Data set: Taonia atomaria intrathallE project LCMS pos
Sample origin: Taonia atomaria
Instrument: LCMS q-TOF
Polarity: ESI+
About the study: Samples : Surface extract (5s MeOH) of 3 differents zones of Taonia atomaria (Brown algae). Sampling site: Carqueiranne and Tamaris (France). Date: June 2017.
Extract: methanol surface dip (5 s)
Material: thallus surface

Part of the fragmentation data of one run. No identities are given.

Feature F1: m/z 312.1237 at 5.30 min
m/e & I(rel) \\
75.0429 & 4 \\
115.0387 & 13 \\
143.0340 & 22 \\
171.0288 & 100 \\
172.0323 & 12 \\
217.0702 & 7 \\
231.0505 & 14 \\
245.0655 & 8 \\

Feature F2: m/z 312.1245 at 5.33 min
m/e & I(rel) \\
115.0389 & 15 \\
143.0337 & 28 \\
155.0340 & 5 \\
171.0289 & 100 \\
172.0320 & 9 \\
217.0705 & 6 \\
231.0510 & 13 \\
245.0655 & 6 \\

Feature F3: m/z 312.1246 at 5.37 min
m/e & I(rel) \\
115.0385 & 12 \\
143.0338 & 16 \\
171.0289 & 100 \\
172.0317 & 8 \\
217.0710 & 7 \\
231.0496 & 11 \\
245.0665 & 7 \\

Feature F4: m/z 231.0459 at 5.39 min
m/e & I(rel) \\
68.9968 & 23 \\
75.0437 & 18 \\
85.0286 & 6 \\
99.0443 & 17 \\
113.0233 & 6 \\
115.0389 & 100 \\
116.0418 & 11 \\
143.0338 & 24 \\
171.0286 & 30 \\
172.0331 & 8 \\

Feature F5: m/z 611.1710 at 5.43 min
m/e & I(rel) \\
169.0109 & 5 \\
211.0212 & 17 \\
285.0580 & 30 \\
317.0843 & 100 \\
318.0880 & 10 \\

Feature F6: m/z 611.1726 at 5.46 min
m/e & I(rel) \\
211.0210 & 17 \\
285.0583 & 29 \\
317.0839 & 100 \\
318.0880 & 12 \\

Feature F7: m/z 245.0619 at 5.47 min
m/e & I(rel) \\
75.0429 & 28 \\
105.0550 & 74 \\
115.0383 & 22 \\
119.0835 & 18 \\
143.0331 & 49 \\
157.0491 & 26 \\
166.9577 & 44 \\
171.0283 & 24 \\
184.9684 & 100 \\
207.1752 & 23 \\

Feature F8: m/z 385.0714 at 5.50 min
m/e & I(rel) \\
206.0203 & 30 \\
221.0448 & 49 \\
233.0063 & 25 \\
237.0385 & 56 \\
249.0389 & 34 \\
261.0042 & 41 \\
265.0344 & 100 \\
283.0449 & 44 \\
293.0283 & 95 \\
363.2324 & 44 \\

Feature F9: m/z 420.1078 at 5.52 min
m/e & I(rel) \\
237.0393 & 15 \\
261.0035 & 31 \\
265.0333 & 39 \\
266.0403 & 20 \\
283.0440 & 40 \\
293.0297 & 100 \\
294.0306 & 18 \\
311.0388 & 20 \\
321.0235 & 29 \\
325.0551 & 86 \\

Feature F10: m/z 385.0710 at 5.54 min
m/e & I(rel) \\
205.0146 & 20 \\
209.0447 & 20 \\
237.0396 & 39 \\
261.0025 & 37 \\
265.0337 & 88 \\
266.0395 & 22 \\
279.0491 & 19 \\
283.0461 & 20 \\
293.0287 & 100 \\
363.2307 & 32 \\

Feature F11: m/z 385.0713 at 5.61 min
m/e & I(rel) \\
205.0127 & 26 \\
206.0209 & 15 \\
209.0439 & 23 \\
233.0089 & 19 \\
237.0390 & 31 \\
261.0031 & 25 \\
265.0345 & 61 \\
266.0392 & 15 \\
283.0461 & 27 \\
293.0291 & 100 \\

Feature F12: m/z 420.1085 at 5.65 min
m/e & I(rel) \\
261.0029 & 24 \\
265.0344 & 31 \\
266.0398 & 11 \\
283.0448 & 21 \\
293.0289 & 100 \\
294.0321 & 15 \\
311.0393 & 11 \\
321.0239 & 20 \\
325.0557 & 67 \\
326.0594 & 9 \\

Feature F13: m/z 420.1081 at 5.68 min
m/e & I(rel) \\
249.0395 & 10 \\
261.0034 & 24 \\
265.0341 & 36 \\
266.0401 & 12 \\
283.0452 & 25 \\
293.0294 & 100 \\
294.0330 & 13 \\
311.0399 & 14 \\
321.0233 & 22 \\
325.0556 & 66 \\

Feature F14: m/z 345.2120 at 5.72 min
m/e & I(rel) \\
98.0962 & 16 \\
98.9839 & 8 \\
183.0294 & 4 \\
211.0237 & 5 \\
214.1234 & 5 \\
221.0074 & 19 \\
245.1647 & 27 \\
246.1678 & 4 \\
253.0334 & 7 \\
345.2170 & 100 \\

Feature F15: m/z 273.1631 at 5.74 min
m/e & I(rel) \\
109.0995 & 4 \\
135.1174 & 3 \\
143.0340 & 4 \\
146.9600 & 4 \\
158.9620 & 3 \\
193.0127 & 3 \\
198.9301 & 3 \\
234.9509 & 6 \\
271.1522 & 12 \\
273.1666 & 100 \\

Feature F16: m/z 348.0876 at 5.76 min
m/e & I(rel) \\
183.0282 & 19 \\
193.0130 & 23 \\
211.0230 & 25 \\
221.0081 & 100 \\
222.0120 & 15 \\
245.1649 & 11 \\
253.0339 & 51 \\
257.0653 & 11 \\
345.2169 & 31 \\
346.2211 & 24 \\

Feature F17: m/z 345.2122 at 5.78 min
m/e & I(rel) \\
98.0964 & 13 \\
98.9848 & 13 \\
183.0283 & 11 \\
193.0126 & 7 \\
197.0449 & 11 \\
211.0235 & 19 \\
221.0079 & 50 \\
245.1642 & 23 \\
253.0338 & 28 \\
345.2168 & 100 \\

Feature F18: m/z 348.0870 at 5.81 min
m/e & I(rel) \\
183.0289 & 14 \\
193.0126 & 19 \\
197.0439 & 10 \\
211.0235 & 34 \\
221.0081 & 100 \\
222.0107 & 15 \\
253.0341 & 42 \\
257.0656 & 11 \\
286.1799 & 24 \\
332.1867 & 10 \\

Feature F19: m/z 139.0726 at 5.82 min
m/e & I(rel) \\
56.9646 & 42 \\
67.0540 & 22 \\
69.0335 & 41 \\
71.0489 & 21 \\
81.0704 & 12 \\
83.0500 & 11 \\
93.0695 & 11 \\
97.0288 & 100 \\
100.0248 & 13 \\
118.0344 & 16 \\

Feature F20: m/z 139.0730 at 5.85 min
m/e & I(rel) \\
55.0530 & 8 \\
56.9633 & 16 \\
57.0332 & 10 \\
69.0334 & 23 \\
71.0490 & 41 \\
81.0711 & 11 \\
97.0281 & 100 \\
98.9849 & 24 \\
118.0347 & 15 \\
126.9681 & 9 \\

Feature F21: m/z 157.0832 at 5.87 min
m/e & I(rel) \\
56.9646 & 15 \\
57.0332 & 11 \\
58.0651 & 12 \\
69.0333 & 16 \\
71.0494 & 14 \\
97.0074 & 8 \\
97.0283 & 100 \\
111.0815 & 8 \\
131.9744 & 12 \\
139.0748 & 9 \\

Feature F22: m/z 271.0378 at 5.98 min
m/e & I(rel) \\
81.0693 & 100 \\
93.0699 & 44 \\
95.0848 & 60 \\
109.1013 & 54 \\
121.1010 & 80 \\
123.1165 & 59 \\
128.9504 & 78 \\
146.9615 & 48 \\
147.1164 & 40 \\
176.9722 & 63 \\

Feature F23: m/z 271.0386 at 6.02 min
m/e & I(rel) \\
93.0705 & 100 \\
95.0858 & 82 \\
119.0857 & 83 \\
128.9500 & 87 \\
131.0853 & 67 \\
133.1007 & 94 \\
135.1160 & 92 \\
146.9613 & 73 \\
159.1164 & 73 \\
173.1315 & 70 \\

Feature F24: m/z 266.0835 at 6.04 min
m/e & I(rel) \\
81.0690 & 24 \\
89.0234 & 68 \\
95.0862 & 22 \\
101.0238 & 51 \\
105.0702 & 21 \\
149.0443 & 29 \\
166.9589 & 36 \\
184.9691 & 100 \\
207.9858 & 47 \\
264.2320 & 56 \\

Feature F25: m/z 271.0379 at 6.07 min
m/e & I(rel) \\
55.0535 & 57 \\
81.0699 & 100 \\
95.0863 & 58 \\
105.0704 & 51 \\
107.0849 & 71 \\
121.1009 & 51 \\
128.9501 & 67 \\
135.1169 & 58 \\
146.9613 & 73 \\
161.1315 & 63 \\

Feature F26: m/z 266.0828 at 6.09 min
m/e & I(rel) \\
67.0540 & 15 \\
89.0240 & 42 \\
93.0698 & 15 \\
101.0232 & 60 \\
105.0700 & 15 \\
119.0337 & 25 \\
149.0443 & 25 \\
166.9577 & 24 \\
184.9695 & 100 \\
207.9851 & 28 \\

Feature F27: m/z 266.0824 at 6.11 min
m/e & I(rel) \\
81.0696 & 32 \\
89.0238 & 55 \\
95.0851 & 23 \\
101.0231 & 92 \\
149.0439 & 46 \\
166.9589 & 30 \\
184.9689 & 100 \\
202.9782 & 30 \\
207.9854 & 56 \\
264.2311 & 26 \\

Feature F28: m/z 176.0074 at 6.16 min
m/e & I(rel) \\
78.9967 & 21 \\
88.9820 & 7 \\
97.0077 & 52 \\
106.9917 & 90 \\
116.9759 & 76 \\
120.0229 & 7 \\
125.0023 & 100 \\
130.0080 & 10 \\
143.0124 & 7 \\
148.0181 & 49 \\

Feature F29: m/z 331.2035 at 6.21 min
m/e & I(rel) \\
98.9839 & 25 \\
107.0858 & 4 \\
116.9939 & 3 \\
138.1342 & 3 \\
149.0226 & 20 \\
167.0352 & 4 \\
169.0145 & 4 \\
291.1581 & 5 \\
329.1923 & 21 \\
331.2083 & 100 \\

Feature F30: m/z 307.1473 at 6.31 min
m/e & I(rel) \\
58.0651 & 10 \\
59.0492 & 26 \\
69.0330 & 11 \\
69.0703 & 13 \\
81.0700 & 10 \\
121.1015 & 19 \\
123.1172 & 10 \\
192.0392 & 10 \\
246.2220 & 10 \\
307.1518 & 100 \\

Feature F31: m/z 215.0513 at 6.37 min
m/e & I(rel) \\
106.9916 & 30 \\
116.9759 & 27 \\
125.0022 & 32 \\
148.0184 & 17 \\
149.9410 & 5 \\
152.9967 & 5 \\
158.0028 & 40 \\
176.0136 & 38 \\
183.0287 & 100 \\
184.0326 & 9 \\

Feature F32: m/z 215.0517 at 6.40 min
m/e & I(rel) \\
84.9596 & 4 \\
97.0070 & 6 \\
106.9915 & 17 \\
116.9759 & 10 \\
125.0020 & 16 \\
148.0188 & 9 \\
158.0026 & 11 \\
176.0131 & 18 \\
183.0285 & 100 \\
184.0322 & 9 \\

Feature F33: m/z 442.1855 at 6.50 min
m/e & I(rel) \\
136.1119 & 20 \\
157.1017 & 8 \\
388.2044 & 42 \\
389.2092 & 10 \\
390.1986 & 8 \\
424.1808 & 100 \\
425.1837 & 33 \\
426.1781 & 71 \\
427.1817 & 12 \\
442.1903 & 27 \\

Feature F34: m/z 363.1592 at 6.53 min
m/e & I(rel) \\
69.0334 & 100 \\
70.0364 & 8 \\
87.0442 & 32 \\
105.0550 & 10 \\
119.0847 & 9 \\
173.0806 & 7 \\
197.0439 & 71 \\
221.0080 & 12 \\
225.0381 & 10 \\
253.0347 & 15 \\

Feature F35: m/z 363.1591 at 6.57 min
m/e & I(rel) \\
69.0334 & 98 \\
87.0436 & 48 \\
105.0544 & 11 \\
155.0720 & 19 \\
171.0276 & 14 \\
197.0446 & 100 \\
221.0093 & 18 \\
253.0341 & 29 \\
267.0495 & 12 \\
321.1680 & 13 \\

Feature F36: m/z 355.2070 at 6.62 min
m/e & I(rel) \\
81.0704 & 49 \\
93.0700 & 31 \\
109.1007 & 36 \\
119.0851 & 39 \\
133.1001 & 33 \\
135.0465 & 40 \\
153.0540 & 100 \\
161.1328 & 42 \\
171.0646 & 35 \\
235.1327 & 33 \\

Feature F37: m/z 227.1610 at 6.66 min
m/e & I(rel) \\
93.0700 & 42 \\
121.1013 & 41 \\
128.9505 & 28 \\
145.9290 & 37 \\
146.9620 & 32 \\
163.9408 & 55 \\
166.9589 & 39 \\
181.9512 & 73 \\
184.9696 & 100 \\
207.9855 & 28 \\

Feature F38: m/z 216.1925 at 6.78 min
m/e & I(rel) \\
55.0542 & 35 \\
69.0697 & 24 \\
83.0857 & 29 \\
106.9917 & 64 \\
116.9761 & 55 \\
125.0019 & 91 \\
148.0182 & 40 \\
158.0025 & 64 \\
176.0134 & 100 \\
183.0285 & 40 \\

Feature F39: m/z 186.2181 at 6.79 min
m/e & I(rel) \\
55.0528 & 12 \\
57.0697 & 35 \\
71.0855 & 11 \\
81.0692 & 24 \\
84.9598 & 28 \\
85.1010 & 13 \\
138.9910 & 14 \\
144.1381 & 17 \\
162.0080 & 14 \\
186.2215 & 100 \\

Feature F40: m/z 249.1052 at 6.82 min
m/e & I(rel) \\
91.0535 & 10 \\
95.0851 & 9 \\
105.0700 & 14 \\
119.0853 & 11 \\
123.0799 & 9 \\
145.1012 & 14 \\
147.1171 & 13 \\
184.9690 & 17 \\
207.1754 & 20 \\
249.1091 & 100 \\

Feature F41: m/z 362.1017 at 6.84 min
m/e & I(rel) \\
153.0544 & 8 \\
193.0132 & 11 \\
197.0440 & 100 \\
198.0468 & 10 \\
221.0086 & 10 \\
225.0379 & 13 \\
227.0545 & 8 \\
253.0333 & 30 \\
267.0499 & 8 \\
281.0264 & 8 \\

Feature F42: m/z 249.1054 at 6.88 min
m/e & I(rel) \\
81.0692 & 44 \\
91.0538 & 39 \\
93.0709 & 40 \\
105.0694 & 48 \\
107.0854 & 44 \\
147.1167 & 44 \\
166.9594 & 43 \\
184.9684 & 100 \\
198.0901 & 43 \\
207.1734 & 50 \\

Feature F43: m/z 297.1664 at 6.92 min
m/e & I(rel) \\
79.0539 & 37 \\
81.0689 & 34 \\
119.0851 & 72 \\
121.1005 & 100 \\
125.0610 & 38 \\
145.1001 & 34 \\
153.0543 & 57 \\
155.0844 & 32 \\
157.1005 & 50 \\
159.1166 & 87 \\

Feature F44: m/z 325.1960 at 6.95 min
m/e & I(rel) \\
79.0537 & 14 \\
95.0483 & 8 \\
97.0642 & 7 \\
98.9839 & 26 \\
107.0490 & 13 \\
125.0596 & 73 \\
126.0635 & 8 \\
153.0542 & 29 \\
171.0652 & 100 \\
172.0678 & 9 \\

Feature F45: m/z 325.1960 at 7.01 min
m/e & I(rel) \\
59.0492 & 15 \\
79.0537 & 14 \\
81.0696 & 20 \\
98.9842 & 44 \\
107.0493 & 12 \\
125.0591 & 76 \\
131.0858 & 11 \\
153.0544 & 44 \\
171.0654 & 100 \\
187.1507 & 11 \\

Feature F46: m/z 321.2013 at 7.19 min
m/e & I(rel) \\
91.0538 & 20 \\
99.0446 & 30 \\
107.0856 & 21 \\
143.0858 & 20 \\
145.1010 & 24 \\
147.1169 & 20 \\
159.1165 & 30 \\
183.1161 & 24 \\
201.1638 & 41 \\
319.1879 & 100 \\

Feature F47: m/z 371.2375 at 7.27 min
m/e & I(rel) \\
123.1168 & 52 \\
163.1482 & 29 \\
171.0652 & 28 \\
193.0856 & 30 \\
201.0907 & 34 \\
229.1226 & 67 \\
243.1377 & 59 \\
285.1854 & 98 \\
303.1954 & 100 \\
321.2056 & 31 \\

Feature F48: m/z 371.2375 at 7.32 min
m/e & I(rel) \\
99.0438 & 27 \\
123.1165 & 42 \\
131.0853 & 27 \\
145.1005 & 28 \\
171.0654 & 28 \\
201.0905 & 47 \\
229.1220 & 65 \\
243.1387 & 45 \\
285.1851 & 60 \\
303.1955 & 100 \\

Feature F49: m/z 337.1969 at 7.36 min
m/e & I(rel) \\
71.0491 & 68 \\
81.0698 & 59 \\
91.0544 & 43 \\
93.0697 & 38 \\
105.0699 & 39 \\
121.1009 & 39 \\
145.1014 & 42 \\
147.1167 & 100 \\
157.1012 & 50 \\
201.1638 & 56 \\

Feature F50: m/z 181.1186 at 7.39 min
m/e & I(rel) \\
56.9647 & 49 \\
69.0332 & 46 \\
93.0704 & 42 \\
95.0857 & 29 \\
107.0859 & 63 \\
116.9715 & 27 \\
121.1016 & 40 \\
135.1164 & 80 \\
163.1113 & 77 \\
181.1224 & 100 \\

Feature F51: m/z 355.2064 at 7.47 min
m/e & I(rel) \\
81.0699 & 41 \\
95.0858 & 59 \\
107.0853 & 71 \\
121.1008 & 35 \\
127.0388 & 41 \\
153.0544 & 30 \\
161.1322 & 35 \\
163.1481 & 100 \\
301.1804 & 26 \\
319.1895 & 33 \\

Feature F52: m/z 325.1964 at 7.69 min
m/e & I(rel) \\
79.0542 & 23 \\
93.0700 & 41 \\
107.0854 & 22 \\
125.0598 & 38 \\
149.1325 & 86 \\
153.0546 & 100 \\
171.0651 & 42 \\
215.1069 & 36 \\
271.1690 & 29 \\
289.1801 & 26 \\

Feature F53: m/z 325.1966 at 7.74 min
m/e & I(rel) \\
79.0541 & 23 \\
81.0700 & 21 \\
93.0700 & 45 \\
125.0595 & 34 \\
149.1322 & 79 \\
153.0544 & 100 \\
171.0650 & 43 \\
215.1067 & 33 \\
271.1693 & 27 \\
289.1799 & 24 \\

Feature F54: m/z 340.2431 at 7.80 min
m/e & I(rel) \\
105.0697 & 16 \\
133.1010 & 21 \\
147.1169 & 34 \\
149.1319 & 17 \\
153.0546 & 42 \\
161.1323 & 21 \\
201.1638 & 15 \\
203.1792 & 100 \\
204.1828 & 19 \\
249.1494 & 15 \\

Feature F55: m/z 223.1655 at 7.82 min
m/e & I(rel) \\
81.0698 & 47 \\
83.0490 & 100 \\
93.0701 & 27 \\
95.0857 & 28 \\
97.0648 & 26 \\
107.0854 & 25 \\
123.0804 & 37 \\
137.0955 & 23 \\
148.0558 & 29 \\
157.0608 & 69 \\

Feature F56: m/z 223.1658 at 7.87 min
m/e & I(rel) \\
69.0695 & 24 \\
81.0699 & 33 \\
83.0490 & 100 \\
93.0700 & 29 \\
95.0855 & 27 \\
123.0801 & 28 \\
137.0959 & 24 \\
148.0555 & 38 \\
149.0231 & 72 \\
157.0606 & 94 \\

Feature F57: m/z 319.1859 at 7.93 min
m/e & I(rel) \\
81.0699 & 61 \\
105.0693 & 63 \\
109.1010 & 60 \\
113.0227 & 100 \\
119.0849 & 57 \\
133.1008 & 46 \\
145.1004 & 81 \\
149.1327 & 46 \\
201.1641 & 94 \\
217.0868 & 48 \\

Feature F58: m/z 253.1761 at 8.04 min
m/e & I(rel) \\
81.0696 & 100 \\
83.0492 & 56 \\
85.0649 & 65 \\
95.0854 & 41 \\
109.1010 & 39 \\
119.0853 & 41 \\
121.1012 & 54 \\
135.1168 & 32 \\
159.1167 & 35 \\
175.1484 & 36 \\

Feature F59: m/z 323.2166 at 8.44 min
m/e & I(rel) \\
69.0696 & 53 \\
81.0696 & 65 \\
107.0853 & 53 \\
119.0851 & 53 \\
147.1165 & 81 \\
157.1006 & 82 \\
193.1219 & 77 \\
203.1061 & 71 \\
203.1792 & 69 \\
221.1169 & 100 \\

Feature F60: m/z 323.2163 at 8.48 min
m/e & I(rel) \\
69.0695 & 62 \\
81.0696 & 81 \\
93.0699 & 55 \\
119.0853 & 51 \\
147.1165 & 71 \\
157.1009 & 71 \\
193.1219 & 71 \\
203.1062 & 73 \\
203.1793 & 62 \\
221.1170 & 100 \\

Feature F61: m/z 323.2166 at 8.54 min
m/e & I(rel) \\
69.0697 & 63 \\
81.0696 & 70 \\
93.0698 & 51 \\
95.0854 & 49 \\
147.1164 & 69 \\
157.1007 & 72 \\
193.1220 & 66 \\
203.1063 & 64 \\
203.1790 & 68 \\
221.1168 & 100 \\

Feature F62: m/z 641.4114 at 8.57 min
m/e & I(rel) \\
107.0853 & 23 \\
121.1008 & 28 \\
149.0957 & 24 \\
157.1007 & 24 \\
165.0908 & 34 \\
203.1431 & 37 \\
221.1532 & 100 \\
549.3574 & 96 \\
550.3610 & 35 \\
641.4199 & 52 \\

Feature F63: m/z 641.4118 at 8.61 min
m/e & I(rel) \\
107.0854 & 22 \\
121.1009 & 27 \\
149.0957 & 21 \\
157.1007 & 21 \\
165.0908 & 34 \\
203.1426 & 41 \\
221.1531 & 100 \\
549.3569 & 93 \\
550.3604 & 32 \\
641.4196 & 49 \\

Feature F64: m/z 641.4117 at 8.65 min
m/e & I(rel) \\
121.1009 & 26 \\
149.0958 & 23 \\
157.1009 & 23 \\
165.0909 & 37 \\
203.1428 & 42 \\
215.1428 & 23 \\
221.1534 & 100 \\
549.3572 & 96 \\
550.3613 & 33 \\
641.4202 & 50 \\

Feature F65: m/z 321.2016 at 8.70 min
m/e & I(rel) \\
71.0489 & 22 \\
81.0697 & 31 \\
95.0855 & 19 \\
99.0439 & 100 \\
107.0853 & 21 \\
127.0387 & 21 \\
145.0491 & 21 \\
145.1012 & 18 \\
147.1167 & 22 \\
201.1638 & 53 \\

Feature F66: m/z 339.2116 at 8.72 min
m/e & I(rel) \\
81.0696 & 25 \\
99.0442 & 23 \\
107.0855 & 17 \\
147.1164 & 21 \\
163.1485 & 27 \\
201.1635 & 100 \\
202.1665 & 20 \\
285.1847 & 36 \\
303.1949 & 41 \\
321.2053 & 27 \\

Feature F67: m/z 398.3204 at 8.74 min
m/e & I(rel) \\
69.0696 & 28 \\
81.0697 & 100 \\
93.0699 & 24 \\
95.0854 & 42 \\
105.0696 & 30 \\
107.0854 & 25 \\
109.1011 & 29 \\
119.0851 & 29 \\
121.1007 & 23 \\
147.1166 & 26 \\

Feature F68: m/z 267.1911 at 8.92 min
m/e & I(rel) \\
81.0696 & 100 \\
93.0699 & 14 \\
95.0855 & 14 \\
99.0802 & 25 \\
109.0647 & 18 \\
119.0852 & 19 \\
121.1008 & 20 \\
141.0908 & 15 \\
159.1165 & 17 \\
175.1479 & 17 \\

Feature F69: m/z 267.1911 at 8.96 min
m/e & I(rel) \\
81.0696 & 100 \\
93.0699 & 18 \\
95.0854 & 17 \\
99.0803 & 22 \\
109.0646 & 15 \\
119.0852 & 19 \\
121.1008 & 22 \\
141.0907 & 15 \\
159.1167 & 18 \\
175.1477 & 15 \\

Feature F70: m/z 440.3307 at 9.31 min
m/e & I(rel) \\
81.0696 & 100 \\
93.0699 & 44 \\
95.0853 & 61 \\
107.0852 & 54 \\
109.1009 & 50 \\
121.1008 & 39 \\
135.1164 & 36 \\
161.1322 & 38 \\
215.1791 & 45 \\
271.2415 & 39 \\

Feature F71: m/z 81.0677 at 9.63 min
m/e & I(rel) \\
51.0230 & 5 \\
53.0385 & 36 \\
55.0534 & 7 \\
65.0383 & 8 \\
66.0467 & 6 \\
77.0376 & 5 \\
79.0539 & 100 \\
81.0697 & 84 \\

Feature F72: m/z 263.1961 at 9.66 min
m/e & I(rel) \\
69.0693 & 41 \\
81.0691 & 57 \\
93.0696 & 56 \\
105.0693 & 44 \\
119.0849 & 99 \\
133.1007 & 83 \\
147.1166 & 84 \\
161.0952 & 57 \\
179.1065 & 100 \\
203.1790 & 57 \\

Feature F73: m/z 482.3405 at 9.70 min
m/e & I(rel) \\
81.0696 & 82 \\
93.0699 & 66 \\
95.0853 & 78 \\
109.1009 & 100 \\
135.1164 & 81 \\
147.1164 & 71 \\
161.1320 & 83 \\
201.1633 & 78 \\
215.1788 & 91 \\
271.2415 & 96 \\

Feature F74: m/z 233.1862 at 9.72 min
m/e & I(rel) \\
69.0694 & 11 \\
79.0539 & 10 \\
81.0694 & 18 \\
93.0703 & 11 \\
105.0695 & 8 \\
107.0852 & 8 \\
109.0646 & 18 \\
133.1010 & 8 \\
149.0959 & 100 \\
150.0993 & 12 \\

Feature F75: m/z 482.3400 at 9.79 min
m/e & I(rel) \\
69.0695 & 57 \\
81.0695 & 100 \\
95.0852 & 70 \\
107.0853 & 48 \\
109.1009 & 67 \\
147.1163 & 63 \\
159.0648 & 58 \\
161.1321 & 52 \\
215.1791 & 50 \\
271.2416 & 81 \\

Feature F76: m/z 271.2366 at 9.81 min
m/e & I(rel) \\
69.0695 & 46 \\
81.0695 & 98 \\
93.0699 & 42 \\
95.0854 & 100 \\
107.0852 & 56 \\
109.1009 & 57 \\
121.1007 & 46 \\
147.1162 & 42 \\
149.1322 & 39 \\
161.1319 & 48 \\

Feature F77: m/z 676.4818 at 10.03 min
m/e & I(rel) \\
313.1767 & 1 \\
385.2707 & 1 \\
387.2863 & 10 \\
388.2902 & 2 \\
420.2509 & 1 \\
438.2614 & 1 \\
456.3689 & 1 \\
474.3786 & 1 \\
674.4751 & 1 \\
676.4908 & 100 \\

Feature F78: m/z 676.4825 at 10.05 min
m/e & I(rel) \\
313.1772 & 1 \\
387.2866 & 8 \\
388.2897 & 2 \\
420.2508 & 1 \\
438.2614 & 1 \\
456.3683 & 1 \\
474.3788 & 1 \\
674.4763 & 1 \\
676.4910 & 100 \\

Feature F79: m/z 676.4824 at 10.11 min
m/e & I(rel) \\
109.1002 & 1 \\
313.2730 & 1 \\
387.2862 & 3 \\
388.2900 & 1 \\
420.2498 & 1 \\
456.3684 & 1 \\
474.3784 & 2 \\
674.4771 & 1 \\
676.4907 & 100 \\

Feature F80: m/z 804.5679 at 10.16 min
m/e & I(rel) \\
184.0726 & 3 \\
502.3525 & 3 \\
520.3632 & 2 \\
784.6090 & 4 \\
785.6125 & 2 \\
800.6050 & 1 \\
801.6072 & 2 \\
802.5503 & 1 \\
802.6192 & 6 \\
804.5778 & 100 \\

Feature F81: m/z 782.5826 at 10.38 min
m/e & I(rel) \\
478.3532 & 1 \\
496.3614 & 1 \\
504.3674 & 1 \\
522.3787 & 1 \\
780.5771 & 3 \\
782.5932 & 100 \\

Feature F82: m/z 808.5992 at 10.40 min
m/e & I(rel) \\
504.3678 & 1 \\
522.3782 & 1 \\
806.5923 & 8 \\
808.6083 & 100 \\

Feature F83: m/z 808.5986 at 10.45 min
m/e & I(rel) \\
504.3676 & 2 \\
522.3780 & 1 \\
806.5923 & 4 \\
808.6082 & 100 \\

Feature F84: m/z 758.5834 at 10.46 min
m/e & I(rel) \\
474.3783 & 1 \\
502.3519 & 1 \\
756.5764 & 1 \\
758.5922 & 100 \\

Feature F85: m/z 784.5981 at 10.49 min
m/e & I(rel) \\
480.3674 & 1 \\
504.3671 & 1 \\
522.3781 & 1 \\
782.5924 & 3 \\
784.6082 & 100 \\

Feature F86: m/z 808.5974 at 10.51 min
m/e & I(rel) \\
504.3669 & 2 \\
505.3713 & 1 \\
522.3777 & 2 \\
806.5923 & 6 \\
808.6081 & 100 \\

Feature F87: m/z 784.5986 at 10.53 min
m/e & I(rel) \\
480.3681 & 1 \\
498.3785 & 1 \\
522.3782 & 1 \\
782.5928 & 4 \\
784.6085 & 100 \\

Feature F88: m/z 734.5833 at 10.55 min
m/e & I(rel) \\
446.3474 & 1 \\
474.3780 & 1 \\
478.3517 & 1 \\
732.5769 & 12 \\
734.5923 & 100 \\

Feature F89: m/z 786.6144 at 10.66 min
m/e & I(rel) \\
482.3833 & 1 \\
522.3785 & 1 \\
784.6081 & 4 \\
786.6240 & 100 \\

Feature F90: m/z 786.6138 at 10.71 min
m/e & I(rel) \\
482.3838 & 1 \\
522.3785 & 1 \\
784.6089 & 3 \\
786.6244 & 100 \\

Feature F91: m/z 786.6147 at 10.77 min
m/e & I(rel) \\
482.3834 & 1 \\
504.3685 & 1 \\
522.3788 & 1 \\
784.6091 & 5 \\
786.6246 & 100 \\

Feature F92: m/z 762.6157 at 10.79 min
m/e & I(rel) \\
760.6086 & 40 \\
762.6241 & 100 \\

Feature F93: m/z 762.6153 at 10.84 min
m/e & I(rel) \\
231.1741 & 1 \\
305.2110 & 3 \\
335.2579 & 11 \\
336.2615 & 2 \\
474.3787 & 1 \\
759.5984 & 1 \\
760.6089 & 26 \\
762.6246 & 100 \\

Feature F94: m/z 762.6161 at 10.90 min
m/e & I(rel) \\
81.0696 & 3 \\
213.1635 & 5 \\
231.1741 & 7 \\
261.2212 & 3 \\
305.2109 & 16 \\
306.2140 & 4 \\
335.2578 & 46 \\
336.2612 & 13 \\
760.6085 & 36 \\
762.6238 & 100 \\

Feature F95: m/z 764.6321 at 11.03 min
m/e & I(rel) \\
305.2114 & 3 \\
307.2262 & 2 \\
309.2422 & 2 \\
333.2418 & 2 \\
335.2582 & 13 \\
336.2616 & 3 \\
760.6101 & 3 \\
761.6122 & 9 \\
762.6240 & 46 \\
764.6401 & 100 \\

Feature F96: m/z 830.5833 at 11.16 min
m/e & I(rel) \\
184.0732 & 3 \\
236.1498 & 5 \\
502.3528 & 6 \\
520.3627 & 50 \\
521.3667 & 15 \\
522.3706 & 3 \\
528.3684 & 7 \\
546.3793 & 22 \\
547.3815 & 7 \\
830.5938 & 100 \\

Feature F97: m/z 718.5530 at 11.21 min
m/e & I(rel) \\
203.1790 & 1 \\
236.1488 & 5 \\
305.2107 & 3 \\
442.3521 & 4 \\
460.3627 & 37 \\
461.3660 & 10 \\
476.3358 & 5 \\
494.3475 & 14 \\
495.3511 & 4 \\
718.5614 & 100 \\

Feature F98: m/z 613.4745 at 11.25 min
m/e & I(rel) \\
81.0695 & 59 \\
95.0852 & 42 \\
109.1007 & 31 \\
161.1320 & 37 \\
259.2049 & 55 \\
261.2208 & 49 \\
333.2417 & 32 \\
335.2573 & 100 \\
337.2729 & 78 \\
613.4818 & 65 \\

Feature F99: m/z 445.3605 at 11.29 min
m/e & I(rel) \\
55.0538 & 22 \\
57.0695 & 31 \\
69.0694 & 46 \\
71.0851 & 28 \\
81.0694 & 36 \\
83.0854 & 50 \\
95.0851 & 24 \\
139.0747 & 100 \\
181.0854 & 24 \\
307.2982 & 20 \\

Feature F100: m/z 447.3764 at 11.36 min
m/e & I(rel) \\
55.0538 & 16 \\
57.0696 & 13 \\
69.0695 & 15 \\
83.0489 & 47 \\
121.0641 & 22 \\
127.0748 & 17 \\
139.0748 & 66 \\
163.0747 & 17 \\
181.0854 & 68 \\
447.3826 & 100 \\

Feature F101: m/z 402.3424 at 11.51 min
m/e & I(rel) \\
57.0695 & 10 \\
69.0694 & 11 \\
83.0853 & 10 \\
136.0514 & 18 \\
137.0591 & 100 \\
138.0662 & 25 \\
163.0746 & 17 \\
177.0906 & 59 \\
191.1061 & 13 \\
201.1629 & 8 \\

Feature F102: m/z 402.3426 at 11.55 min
m/e & I(rel) \\
69.0694 & 9 \\
83.0852 & 9 \\
136.0514 & 12 \\
137.0592 & 100 \\
138.0664 & 20 \\
150.0671 & 9 \\
163.0750 & 17 \\
177.0907 & 52 \\
191.1060 & 14 \\
201.1634 & 90 \\

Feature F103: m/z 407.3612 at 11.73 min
m/e & I(rel) \\
81.0696 & 36 \\
95.0852 & 34 \\
107.0849 & 38 \\
109.1006 & 32 \\
133.1006 & 61 \\
147.1161 & 49 \\
161.1317 & 30 \\
201.1630 & 100 \\
203.1787 & 77 \\
217.1946 & 38 \\

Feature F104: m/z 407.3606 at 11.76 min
m/e & I(rel) \\
81.0694 & 55 \\
95.0851 & 61 \\
121.1008 & 45 \\
133.1008 & 93 \\
135.1161 & 44 \\
147.1162 & 84 \\
161.1320 & 48 \\
201.1633 & 100 \\
203.1789 & 94 \\
217.1944 & 55 \\

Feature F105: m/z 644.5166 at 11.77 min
m/e & I(rel) \\
81.0697 & 17 \\
95.0852 & 8 \\
109.1008 & 6 \\
121.1007 & 30 \\
135.1165 & 7 \\
149.1319 & 12 \\
203.1789 & 8 \\
205.1947 & 100 \\
206.1980 & 17 \\
271.2414 & 8 \\

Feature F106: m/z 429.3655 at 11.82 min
m/e & I(rel) \\
57.0696 & 13 \\
71.0851 & 12 \\
163.1113 & 15 \\
164.0826 & 7 \\
165.0903 & 100 \\
166.0937 & 11 \\
177.0905 & 12 \\
191.1059 & 13 \\
205.1218 & 18 \\
219.1368 & 11 \\

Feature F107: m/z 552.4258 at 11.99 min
m/e & I(rel) \\
95.0854 & 71 \\
119.0850 & 81 \\
121.1006 & 73 \\
133.1003 & 73 \\
145.1007 & 87 \\
159.1171 & 80 \\
197.1314 & 73 \\
209.1317 & 85 \\
211.1475 & 69 \\
460.3702 & 100 \\

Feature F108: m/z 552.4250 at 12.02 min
m/e & I(rel) \\
95.0851 & 59 \\
119.0850 & 100 \\
121.1005 & 65 \\
133.1008 & 70 \\
145.1007 & 72 \\
147.1162 & 57 \\
159.1162 & 71 \\
171.1168 & 75 \\
173.1318 & 52 \\
460.3694 & 83 \\

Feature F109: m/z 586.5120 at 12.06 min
m/e & I(rel) \\
81.0696 & 22 \\
95.0852 & 9 \\
109.1007 & 7 \\
121.1008 & 45 \\
123.1161 & 5 \\
135.1164 & 5 \\
149.1320 & 18 \\
205.1948 & 100 \\
206.1983 & 17 \\
273.2572 & 6 \\

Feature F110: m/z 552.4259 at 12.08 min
m/e & I(rel) \\
81.0694 & 78 \\
95.0851 & 91 \\
119.0853 & 100 \\
121.1003 & 92 \\
123.1165 & 78 \\
145.1010 & 91 \\
151.1110 & 83 \\
171.1167 & 78 \\
175.1483 & 79 \\
183.1163 & 79 \\

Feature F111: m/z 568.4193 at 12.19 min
m/e & I(rel) \\
107.0849 & 40 \\
109.1007 & 41 \\
119.0851 & 67 \\
121.1008 & 50 \\
145.1006 & 45 \\
147.1163 & 43 \\
157.1002 & 38 \\
165.1264 & 44 \\
177.1634 & 39 \\
444.3753 & 100 \\

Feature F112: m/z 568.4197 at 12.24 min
m/e & I(rel) \\
81.0696 & 37 \\
95.0853 & 52 \\
105.0696 & 35 \\
107.0852 & 40 \\
119.0849 & 69 \\
145.1008 & 44 \\
171.1167 & 36 \\
185.1318 & 38 \\
444.3742 & 100 \\
536.4374 & 44 \\

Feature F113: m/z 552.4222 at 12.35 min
m/e & I(rel) \\
95.0852 & 18 \\
119.0852 & 27 \\
145.1003 & 17 \\
157.1007 & 19 \\
177.1637 & 20 \\
205.1587 & 100 \\
336.2446 & 42 \\
459.3614 & 59 \\
460.3651 & 24 \\
472.3693 & 41 \\

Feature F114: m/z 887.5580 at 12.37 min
m/e & I(rel) \\
515.2440 & 17 \\
516.2454 & 7 \\
575.2651 & 100 \\
576.2685 & 37 \\
577.2710 & 5 \\
593.2760 & 4 \\
887.5688 & 53 \\

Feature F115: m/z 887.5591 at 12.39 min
m/e & I(rel) \\
515.2443 & 16 \\
516.2471 & 6 \\
575.2646 & 100 \\
576.2678 & 35 \\
577.2703 & 6 \\
887.5688 & 16 \\

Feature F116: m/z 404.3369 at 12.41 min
m/e & I(rel) \\
279.2107 & 4 \\
361.2889 & 80 \\
362.2921 & 23 \\
363.3040 & 100 \\
364.3076 & 16 \\
404.3418 & 11 \\

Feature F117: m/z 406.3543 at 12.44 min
m/e & I(rel) \\
279.2114 & 4 \\
361.2882 & 25 \\
362.2920 & 11 \\
363.3042 & 100 \\
364.3076 & 28 \\

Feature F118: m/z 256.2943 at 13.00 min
m/e & I(rel) \\
45.0335 & 4 \\
57.0697 & 46 \\
71.0852 & 67 \\
72.0888 & 8 \\
144.1740 & 100 \\
145.1779 & 12 \\
